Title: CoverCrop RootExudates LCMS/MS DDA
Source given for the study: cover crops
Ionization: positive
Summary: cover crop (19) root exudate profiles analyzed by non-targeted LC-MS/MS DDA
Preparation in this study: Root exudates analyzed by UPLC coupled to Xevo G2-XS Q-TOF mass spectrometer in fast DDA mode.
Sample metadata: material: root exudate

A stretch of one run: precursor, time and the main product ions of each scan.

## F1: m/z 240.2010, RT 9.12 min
[74.064] 11; [81.073] 24; [83.090] 10; [88.076] 9; [89.074] 9; [96.091] 11; [102.092] 16; [128.063] 10; [154.075] 9; [158.155] 100; [167.086] 12; [182.107] 9; [189.069] 7; [213.087] 10

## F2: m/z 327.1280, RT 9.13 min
[75.033] 32; [150.137] 31; [154.065] 23; [167.085] 24; [179.064] 21; [232.133] 23; [240.173] 32; [249.135] 26; [278.126] 31; [281.187] 22; [286.217] 30; [290.218] 27; [300.206] 34; [310.309] 100

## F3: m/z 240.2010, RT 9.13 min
[55.060] 8; [79.057] 8; [88.077] 26; [93.074] 17; [95.088] 13; [102.086] 24; [121.009] 9; [129.078] 11; [158.156] 100; [159.031] 18; [171.086] 10; [200.196] 19; [223.081] 10; [236.884] 9

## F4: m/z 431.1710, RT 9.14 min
[171.077] 39; [183.042] 26; [207.069] 26; [257.081] 30; [264.165] 31; [269.194] 33; [275.120] 31; [287.166] 33; [319.075] 100; [319.089] 39; [321.140] 58; [371.199] 44; [391.187] 41; [391.227] 35

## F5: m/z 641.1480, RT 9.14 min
[99.080] 42; [207.070] 83; [247.086] 71; [327.171] 43; [375.111] 58; [395.088] 69; [396.216] 43; [417.257] 86; [428.116] 40; [434.208] 43; [435.114] 74; [505.436] 100; [564.733] 65; [632.036] 85

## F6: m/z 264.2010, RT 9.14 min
[112.075] 46; [121.030] 55; [131.090] 49; [138.123] 65; [146.044] 58; [149.025] 87; [206.101] 48; [221.125] 69; [222.127] 69; [223.978] 49; [237.072] 43; [247.113] 42; [247.212] 40; [248.114] 100

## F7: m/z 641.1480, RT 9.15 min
[189.093] 32; [216.135] 24; [247.102] 29; [247.113] 58; [261.088] 33; [287.096] 36; [287.227] 30; [353.049] 24; [415.152] 24; [435.105] 66; [468.529] 25; [518.770] 26; [524.480] 100; [555.175] 32

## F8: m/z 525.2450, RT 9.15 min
[110.035] 12; [138.065] 7; [210.087] 100; [211.091] 5; [309.132] 13; [311.151] 9

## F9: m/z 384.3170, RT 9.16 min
[283.263] 100; [284.267] 13; [284.279] 7; [343.223] 35; [344.224] 6; [344.237] 9

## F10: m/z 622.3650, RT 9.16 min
[229.169] 11; [259.123] 10; [302.087] 6; [367.154] 7; [372.212] 9; [382.243] 8; [397.179] 7; [444.705] 9; [516.538] 9; [526.325] 7; [529.849] 15; [586.101] 7; [606.319] 13; [622.371] 100

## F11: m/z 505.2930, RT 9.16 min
[96.087] 50; [113.120] 50; [246.219] 54; [267.095] 50; [332.162] 67; [383.130] 81; [402.710] 54; [419.146] 56; [421.123] 89; [424.134] 85; [425.142] 69; [464.328] 100; [465.228] 87; [488.324] 85

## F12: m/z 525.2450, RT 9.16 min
[110.035] 19; [123.044] 10; [138.065] 7; [210.086] 100; [309.133] 22; [311.147] 12

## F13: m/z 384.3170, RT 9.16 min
[191.143] 5; [193.102] 6; [200.155] 4; [219.145] 8; [221.106] 4; [230.113] 4; [283.263] 100; [284.262] 4; [284.270] 11; [343.225] 66; [344.226] 4; [344.236] 13; [366.339] 4; [367.241] 5

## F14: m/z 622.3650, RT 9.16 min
[143.037] 12; [220.124] 10; [222.184] 10; [351.271] 11; [397.345] 17; [469.287] 10; [513.435] 11; [528.353] 20; [532.266] 12; [541.021] 15; [562.419] 13; [582.203] 12; [598.774] 12; [622.358] 100

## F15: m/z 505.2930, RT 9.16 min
[99.127] 37; [120.090] 53; [250.148] 46; [261.149] 46; [274.218] 49; [291.168] 40; [292.058] 39; [301.144] 68; [318.936] 69; [363.205] 69; [419.175] 43; [459.324] 42; [465.242] 42; [479.758] 100

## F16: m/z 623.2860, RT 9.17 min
[153.097] 27; [247.102] 42; [289.155] 25; [408.294] 27; [508.379] 48; [510.061] 29; [541.306] 100; [551.028] 36; [553.870] 29; [555.109] 38; [583.259] 62; [587.364] 25; [588.360] 29

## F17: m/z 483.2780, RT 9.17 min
[177.115] 34; [191.118] 25; [263.072] 40; [263.177] 48; [298.144] 31; [309.673] 25; [312.111] 37; [323.364] 37; [387.173] 43; [391.710] 25; [396.760] 51; [442.272] 76; [471.862] 40; [483.277] 100

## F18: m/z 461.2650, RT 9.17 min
[123.048] 21; [163.145] 18; [172.025] 43; [175.152] 33; [218.085] 18; [241.070] 23; [261.163] 33; [300.180] 100; [371.255] 19; [379.975] 29; [413.254] 18; [425.285] 23; [432.658] 19; [445.149] 24

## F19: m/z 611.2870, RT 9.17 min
[209.048] 35; [229.203] 86; [277.156] 100; [299.169] 36; [393.067] 33; [418.239] 82; [419.088] 42; [460.298] 72; [471.404] 53; [506.289] 60; [571.258] 53; [578.361] 92; [593.352] 36; [602.807] 48

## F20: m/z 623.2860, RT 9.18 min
[156.000] 63; [283.270] 80; [313.182] 53; [314.257] 100; [359.152] 49; [430.436] 67; [449.190] 53; [490.291] 67; [498.106] 55; [582.284] 78; [584.327] 69; [588.346] 57; [595.993] 59; [618.693] 49

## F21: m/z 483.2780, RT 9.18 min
[97.110] 43; [192.105] 20; [216.178] 20; [245.164] 22; [311.918] 31; [320.164] 28; [354.073] 44; [359.184] 24; [361.125] 43; [365.237] 21; [426.223] 19; [441.164] 26; [447.165] 21; [483.271] 100

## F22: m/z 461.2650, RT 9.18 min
[193.094] 18; [210.920] 18; [231.055] 16; [261.158] 37; [291.240] 19; [292.133] 17; [331.202] 23; [333.039] 45; [339.110] 16; [351.159] 16; [422.153] 17; [423.287] 25; [427.187] 20; [461.259] 100

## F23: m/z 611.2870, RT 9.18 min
[171.128] 93; [207.185] 98; [210.085] 58; [381.309] 96; [410.292] 80; [483.160] 75; [489.702] 75; [513.326] 60; [519.451] 100; [553.281] 64; [581.840] 58; [593.517] 69; [594.029] 84; [599.680] 85

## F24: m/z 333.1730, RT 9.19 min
[145.111] 6; [173.136] 6; [217.168] 10; [243.074] 5; [245.142] 4; [276.103] 100; [287.205] 7

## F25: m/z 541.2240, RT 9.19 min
[102.069] 18; [126.007] 22; [139.017] 20; [226.058] 100; [226.066] 34; [451.207] 36; [451.231] 37; [455.260] 18; [477.281] 18; [481.229] 49; [481.245] 22; [482.217] 29; [500.253] 22; [511.251] 63

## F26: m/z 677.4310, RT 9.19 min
[303.757] 69; [373.174] 45; [380.194] 38; [397.193] 41; [413.180] 47; [429.794] 69; [471.322] 42; [491.206] 37; [520.315] 100; [563.232] 42; [579.237] 38; [614.947] 40; [647.301] 41; [647.412] 42

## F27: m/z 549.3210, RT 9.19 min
[133.088] 58; [146.038] 70; [321.659] 57; [361.238] 60; [369.166] 62; [425.727] 96; [439.236] 68; [485.742] 72; [492.034] 77; [508.202] 62; [508.259] 70; [511.329] 77; [514.234] 100; [533.287] 64

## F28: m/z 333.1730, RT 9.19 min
[109.103] 5; [135.106] 7; [193.019] 4; [202.131] 8; [259.209] 5; [272.172] 5; [276.104] 100; [311.217] 4

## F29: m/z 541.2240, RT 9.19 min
[126.057] 20; [139.026] 25; [211.146] 50; [226.055] 40; [226.066] 56; [285.141] 25; [331.170] 18; [371.160] 21; [391.194] 42; [481.227] 100; [506.328] 39; [511.227] 40; [511.244] 69; [512.250] 19

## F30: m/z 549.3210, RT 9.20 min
[102.070] 58; [112.113] 84; [184.158] 75; [243.120] 55; [267.081] 78; [290.148] 51; [404.820] 60; [442.056] 100; [470.208] 62; [489.297] 85; [505.277] 67; [505.357] 53; [509.175] 71; [518.768] 58

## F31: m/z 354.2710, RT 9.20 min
[138.124] 20; [152.143] 29; [166.161] 15; [191.187] 23; [201.166] 15; [208.197] 15; [208.209] 57; [209.222] 15; [217.166] 20; [218.195] 15; [236.202] 100; [236.214] 27; [254.870] 25; [278.176] 15

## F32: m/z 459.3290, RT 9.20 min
[110.097] 33; [155.119] 37; [157.055] 36; [241.184] 65; [243.071] 36; [263.105] 43; [317.175] 34; [333.243] 56; [386.232] 100; [390.148] 38; [419.226] 45; [424.292] 41; [424.663] 54; [433.303] 73

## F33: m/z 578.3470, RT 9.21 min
[321.123] 70; [346.076] 54; [393.787] 60; [410.229] 52; [413.955] 58; [419.102] 50; [426.334] 50; [435.042] 50; [450.015] 52; [451.770] 100; [500.267] 54; [540.738] 62; [549.842] 46; [555.322] 58

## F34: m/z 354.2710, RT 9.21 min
[67.059] 11; [95.085] 9; [110.104] 11; [123.992] 13; [152.143] 11; [166.161] 15; [208.206] 100; [218.192] 25; [236.202] 60; [236.215] 11; [237.203] 12; [237.215] 9; [277.156] 21; [354.270] 9

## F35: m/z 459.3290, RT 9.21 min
[115.966] 53; [123.122] 45; [179.053] 42; [240.153] 36; [273.194] 73; [284.276] 62; [334.188] 47; [337.209] 39; [378.163] 58; [401.238] 53; [401.922] 36; [406.063] 57; [416.197] 68; [444.258] 100

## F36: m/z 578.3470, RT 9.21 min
[232.127] 47; [294.092] 58; [301.234] 100; [326.074] 52; [335.236] 56; [366.134] 53; [381.290] 61; [411.292] 53; [510.875] 52; [529.811] 69; [541.262] 48; [543.278] 92; [544.318] 88; [568.060] 48

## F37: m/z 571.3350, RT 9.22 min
[105.034] 30; [201.029] 35; [280.195] 26; [339.258] 38; [349.144] 25; [398.718] 25; [447.391] 35; [451.218] 43; [481.235] 53; [511.238] 100; [515.902] 22; [540.813] 41; [541.253] 52; [555.230] 25

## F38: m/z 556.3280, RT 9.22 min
[248.078] 3; [265.137] 7; [298.214] 4; [308.231] 3; [373.207] 4; [394.204] 3; [401.210] 4; [405.219] 7; [413.038] 3; [437.201] 3; [437.247] 3; [441.046] 6; [521.268] 3; [556.336] 100

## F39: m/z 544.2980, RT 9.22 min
[226.119] 38; [293.143] 48; [340.252] 50; [347.220] 46; [363.210] 40; [387.244] 48; [399.787] 32; [401.882] 58; [437.230] 32; [446.277] 36; [503.124] 100; [505.010] 32; [509.364] 36; [527.206] 37

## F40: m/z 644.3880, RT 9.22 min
[135.124] 34; [254.191] 28; [325.152] 28; [351.268] 38; [359.150] 28; [443.092] 22; [446.293] 42; [465.261] 23; [518.299] 31; [525.754] 100; [588.036] 25; [590.390] 31; [603.262] 21; [622.412] 21

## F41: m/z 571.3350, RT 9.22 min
[107.969] 46; [150.070] 46; [211.132] 36; [281.197] 48; [305.271] 72; [379.230] 43; [398.355] 38; [413.149] 39; [421.215] 100; [427.175] 65; [510.772] 65; [511.228] 57; [541.356] 43; [542.261] 65

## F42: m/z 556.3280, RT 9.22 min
[107.088] 29; [114.099] 47; [117.091] 45; [177.114] 92; [205.083] 53; [269.207] 32; [319.137] 42; [357.153] 50; [373.192] 32; [405.226] 100; [453.104] 60; [476.173] 27; [518.390] 36; [537.155] 39

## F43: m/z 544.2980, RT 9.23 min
[112.111] 79; [124.091] 71; [152.086] 51; [249.112] 46; [265.118] 51; [289.177] 68; [332.228] 62; [364.200] 63; [389.183] 44; [417.253] 44; [418.311] 46; [487.140] 41; [499.600] 100; [508.298] 57

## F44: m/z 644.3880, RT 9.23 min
[101.066] 32; [177.120] 100; [198.150] 34; [243.098] 32; [357.153] 30; [363.124] 37; [366.138] 52; [419.884] 33; [430.243] 38; [489.599] 31; [505.787] 31; [518.673] 30; [605.366] 40; [634.895] 95

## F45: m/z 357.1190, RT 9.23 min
[135.125] 35; [137.099] 45; [160.087] 100; [182.040] 29; [191.109] 40; [228.144] 28; [229.132] 33; [258.178] 41; [275.162] 50; [296.210] 38; [297.065] 37; [304.144] 32; [313.219] 50; [340.303] 34

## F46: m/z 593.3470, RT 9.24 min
[104.071] 42; [121.099] 45; [177.107] 41; [347.175] 51; [399.024] 100; [430.171] 55; [451.228] 46; [453.858] 49; [467.065] 83; [523.315] 56; [530.313] 77; [549.356] 46; [575.360] 46; [575.412] 42

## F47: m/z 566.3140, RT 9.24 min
[117.095] 74; [211.095] 70; [239.095] 79; [245.098] 77; [264.238] 67; [476.801] 98; [481.174] 79; [503.305] 65; [516.296] 100; [524.312] 81; [526.303] 81; [543.337] 63; [548.348] 67; [549.239] 86

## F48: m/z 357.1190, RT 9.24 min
[150.106] 50; [153.058] 33; [173.134] 32; [174.098] 43; [191.151] 100; [192.154] 29; [205.091] 32; [221.221] 32; [236.066] 30; [276.283] 30; [313.216] 32; [317.149] 29; [317.190] 85; [317.206] 87

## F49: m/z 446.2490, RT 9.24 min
[100.113] 28; [101.121] 30; [161.139] 40; [253.072] 30; [292.164] 41; [297.170] 28; [304.279] 28; [318.205] 30; [345.892] 28; [354.750] 40; [357.198] 49; [363.910] 100; [369.178] 28; [401.302] 78

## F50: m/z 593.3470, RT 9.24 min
[112.121] 6; [155.103] 6; [279.214] 6; [301.089] 18; [319.137] 6; [338.154] 6; [339.134] 6; [410.219] 7; [427.052] 9; [435.861] 6; [531.314] 7; [555.896] 6; [577.136] 8; [593.348] 100

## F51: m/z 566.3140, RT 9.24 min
[112.118] 82; [138.139] 39; [288.171] 71; [359.250] 56; [362.209] 46; [378.202] 43; [439.064] 42; [449.232] 39; [450.367] 100; [495.378] 40; [526.305] 68; [528.321] 71; [549.291] 68; [561.377] 50

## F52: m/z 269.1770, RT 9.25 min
[107.088] 37; [121.106] 48; [134.108] 50; [167.067] 27; [174.096] 27; [186.092] 26; [188.113] 28; [200.102] 62; [211.115] 30; [212.106] 37; [228.134] 47; [228.141] 100; [252.179] 64; [255.200] 30

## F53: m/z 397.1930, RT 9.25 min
[357.146] 100; [357.162] 24

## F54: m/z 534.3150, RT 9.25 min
[157.091] 27; [182.124] 41; [227.222] 47; [243.164] 33; [269.203] 39; [397.261] 34; [403.249] 27; [411.177] 35; [412.129] 36; [435.784] 28; [485.737] 26; [493.145] 100; [493.165] 39; [525.107] 28

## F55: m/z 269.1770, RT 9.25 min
[109.103] 54; [179.083] 58; [184.115] 56; [185.127] 100; [186.093] 55; [195.116] 58; [199.122] 74; [213.122] 40; [214.120] 89; [214.132] 66; [228.141] 70; [228.231] 56; [242.156] 39; [254.117] 39

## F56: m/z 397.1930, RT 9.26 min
[357.149] 100

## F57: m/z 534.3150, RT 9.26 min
[125.061] 24; [256.269] 26; [357.148] 38; [406.199] 30; [409.983] 33; [410.135] 29; [412.118] 33; [420.162] 50; [431.687] 76; [433.249] 25; [436.798] 30; [493.144] 100; [494.161] 40; [494.208] 34

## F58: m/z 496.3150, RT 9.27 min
[104.108] 40; [184.075] 100; [185.075] 6; [478.335] 9

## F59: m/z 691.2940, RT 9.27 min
[357.147] 100; [358.151] 8; [486.875] 7; [573.349] 8; [691.289] 53

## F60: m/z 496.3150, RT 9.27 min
[104.108] 31; [184.074] 100; [357.145] 6; [478.333] 10

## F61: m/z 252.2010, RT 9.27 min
[88.082] 81; [97.069] 28; [97.073] 31; [105.071] 56; [109.106] 64; [110.101] 44; [125.097] 41; [161.059] 34; [161.134] 30; [170.155] 100; [175.114] 69; [219.115] 38; [236.122] 31; [237.080] 62

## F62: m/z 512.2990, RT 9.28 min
[133.093] 41; [138.102] 46; [236.087] 38; [265.238] 80; [342.180] 38; [349.915] 100; [368.793] 37; [377.947] 39; [390.206] 49; [393.194] 55; [430.658] 37; [471.180] 65; [475.793] 73; [477.314] 44

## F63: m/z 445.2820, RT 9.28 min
[148.115] 26; [156.099] 12; [183.161] 19; [207.035] 17; [212.106] 12; [233.120] 21; [316.125] 16; [339.246] 17; [356.264] 21; [363.657] 32; [389.204] 13; [404.195] 14; [429.225] 16; [445.287] 100

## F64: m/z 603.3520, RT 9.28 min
[241.149] 31; [273.118] 32; [288.143] 31; [316.284] 42; [361.198] 42; [425.091] 66; [449.216] 40; [453.234] 38; [498.288] 43; [544.291] 62; [562.274] 88; [563.311] 80; [563.344] 100; [571.786] 99

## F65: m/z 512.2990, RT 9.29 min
[89.066] 85; [100.047] 58; [187.145] 49; [231.148] 64; [248.120] 48; [285.156] 94; [302.196] 66; [347.136] 78; [389.164] 100; [408.114] 67; [431.219] 57; [452.222] 57; [471.343] 52; [497.789] 54

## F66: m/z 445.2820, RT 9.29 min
[86.098] 39; [123.082] 89; [163.156] 39; [207.036] 82; [247.221] 44; [290.114] 50; [325.191] 77; [341.034] 100; [341.198] 79; [345.202] 47; [399.169] 39; [400.286] 59; [405.203] 39; [441.315] 76

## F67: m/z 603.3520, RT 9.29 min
[120.087] 35; [256.197] 31; [263.153] 31; [265.157] 33; [321.252] 27; [360.189] 31; [389.194] 100; [430.957] 29; [522.211] 42; [526.229] 26; [547.304] 33; [555.280] 28; [563.267] 47; [586.336] 38

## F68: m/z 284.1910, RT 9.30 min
[94.029] 20; [112.042] 100; [113.025] 69; [130.070] 16; [168.106] 63; [177.046] 15; [196.120] 15; [198.141] 25; [212.079] 25; [224.175] 26; [239.089] 66; [266.193] 48; [268.127] 50; [284.193] 20

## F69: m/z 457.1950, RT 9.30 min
[228.071] 4; [335.153] 29; [335.164] 13; [357.145] 5; [376.181] 100; [377.190] 5; [394.200] 5

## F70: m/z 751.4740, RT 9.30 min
[89.057] 1; [284.064] 1; [357.160] 1; [369.138] 2; [493.264] 2; [521.279] 1; [540.480] 2; [629.236] 2; [629.814] 1; [667.023] 2; [669.304] 3; [688.338] 1; [691.337] 1; [751.484] 100

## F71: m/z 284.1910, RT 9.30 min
[94.031] 19; [112.039] 40; [112.045] 25; [130.164] 24; [132.088] 17; [168.111] 26; [169.098] 32; [169.113] 42; [211.058] 36; [212.069] 23; [214.123] 30; [239.089] 100; [239.101] 21; [268.130] 74

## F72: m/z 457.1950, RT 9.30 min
[149.066] 5; [229.079] 4; [335.142] 11; [335.157] 22; [353.152] 5; [376.180] 100; [417.194] 4

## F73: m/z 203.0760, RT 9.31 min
[105.072] 59; [115.057] 24; [121.068] 63; [131.049] 35; [133.101] 45; [141.070] 33; [142.074] 41; [142.081] 34; [143.087] 26; [145.063] 35; [146.073] 100; [161.098] 61; [170.075] 55; [175.075] 26

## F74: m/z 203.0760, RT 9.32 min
[105.070] 79; [121.066] 29; [131.054] 32; [133.103] 27; [141.070] 32; [142.076] 65; [142.082] 29; [145.065] 79; [146.072] 78; [161.096] 100; [170.075] 60; [174.067] 42; [175.076] 43; [185.097] 41

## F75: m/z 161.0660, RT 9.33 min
[77.041] 14; [77.046] 14; [91.055] 24; [103.055] 30; [105.072] 100; [121.066] 76; [127.053] 17; [128.062] 17; [129.071] 15; [131.046] 45; [131.054] 33; [145.063] 23; [145.072] 13; [146.071] 64

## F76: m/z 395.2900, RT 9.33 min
[100.113] 12; [131.083] 11; [142.937] 35; [186.072] 8; [211.105] 11; [231.162] 12; [253.171] 10; [255.750] 10; [309.167] 9; [313.239] 9; [355.152] 100; [359.337] 17; [359.357] 32; [395.284] 9

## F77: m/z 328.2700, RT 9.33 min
[104.066] 49; [104.074] 58; [120.063] 43; [125.044] 32; [130.045] 36; [148.110] 78; [229.114] 49; [247.052] 54; [255.120] 40; [287.226] 68; [288.222] 38; [288.236] 100; [291.203] 38; [310.251] 99

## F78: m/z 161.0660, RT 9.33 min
[91.053] 21; [103.055] 36; [105.072] 100; [115.054] 21; [117.073] 22; [121.062] 36; [121.068] 40; [127.059] 22; [128.058] 16; [131.050] 98; [132.054] 18; [133.105] 24; [145.071] 77; [146.071] 71

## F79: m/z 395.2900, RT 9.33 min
[135.091] 15; [142.937] 36; [142.944] 36; [147.118] 11; [231.175] 22; [250.253] 14; [255.083] 10; [272.167] 12; [309.171] 15; [355.153] 100; [355.164] 32; [359.336] 20; [359.347] 14; [377.285] 10

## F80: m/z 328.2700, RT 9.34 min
[78.985] 72; [104.069] 100; [110.107] 50; [117.033] 68; [129.043] 96; [147.119] 53; [193.098] 72; [195.126] 61; [203.057] 56; [255.027] 75; [263.182] 53; [286.228] 94; [299.091] 65; [311.253] 53

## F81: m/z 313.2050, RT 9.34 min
[69.070] 46; [84.092] 44; [95.085] 77; [135.126] 100; [137.133] 59; [171.115] 56; [187.985] 44; [207.217] 50; [217.113] 60; [267.035] 56; [272.205] 56; [281.190] 94; [296.198] 55; [297.076] 64

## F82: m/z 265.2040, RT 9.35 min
[67.055] 44; [81.075] 39; [105.039] 60; [150.131] 39; [155.097] 52; [166.127] 61; [195.084] 39; [223.096] 64; [236.140] 100; [237.117] 52; [250.065] 42; [250.082] 80; [251.081] 67; [252.136] 60

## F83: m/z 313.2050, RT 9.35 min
[95.084] 54; [107.086] 42; [121.102] 72; [172.122] 52; [189.044] 41; [199.132] 67; [211.205] 62; [214.084] 65; [222.236] 41; [241.183] 64; [245.137] 83; [268.042] 100; [296.232] 48; [297.154] 65

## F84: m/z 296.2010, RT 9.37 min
[95.083] 9; [109.109] 17; [119.083] 20; [172.110] 9; [172.122] 19; [195.117] 11; [198.129] 15; [199.122] 21; [209.134] 12; [239.174] 11; [251.149] 13; [265.106] 85; [278.191] 9; [280.129] 100

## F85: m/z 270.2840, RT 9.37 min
[57.073] 63; [71.084] 80; [85.105] 62; [91.058] 54; [97.105] 58; [109.100] 89; [109.106] 100; [119.083] 45; [149.135] 46; [151.150] 90; [175.155] 54; [210.137] 89; [228.138] 46; [250.166] 46

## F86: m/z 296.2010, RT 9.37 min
[81.070] 27; [93.074] 18; [107.086] 16; [109.106] 20; [119.086] 15; [123.114] 16; [123.122] 18; [222.123] 19; [265.102] 44; [265.111] 96; [267.194] 16; [280.128] 100; [280.213] 38; [296.204] 94

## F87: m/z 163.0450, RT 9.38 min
[77.039] 85; [78.040] 7; [82.014] 5; [105.033] 100; [105.040] 27; [106.037] 8; [117.069] 5

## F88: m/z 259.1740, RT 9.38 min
[82.982] 20; [83.085] 27; [97.104] 28; [121.067] 26; [136.930] 26; [148.083] 19; [175.108] 27; [177.113] 18; [204.146] 25; [205.089] 43; [242.162] 31; [244.107] 22; [245.116] 100; [245.128] 79

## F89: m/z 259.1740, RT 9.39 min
[83.090] 45; [95.088] 19; [133.077] 26; [136.077] 15; [136.934] 25; [157.067] 13; [175.139] 15; [177.147] 14; [196.125] 14; [201.073] 14; [201.162] 23; [244.117] 48; [245.116] 100; [245.132] 42

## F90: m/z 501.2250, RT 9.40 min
[110.033] 28; [110.038] 20; [110.042] 18; [123.042] 50; [145.128] 23; [210.085] 100; [210.101] 17; [215.039] 21; [223.143] 30; [289.147] 18; [315.158] 27; [359.218] 17; [375.219] 26; [460.250] 30

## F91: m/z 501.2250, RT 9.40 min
[100.116] 100; [110.032] 44; [130.044] 60; [154.099] 74; [210.084] 74; [211.107] 60; [318.297] 34; [357.166] 50; [361.113] 46; [416.187] 77; [416.209] 47; [419.112] 41; [461.306] 56; [498.066] 38
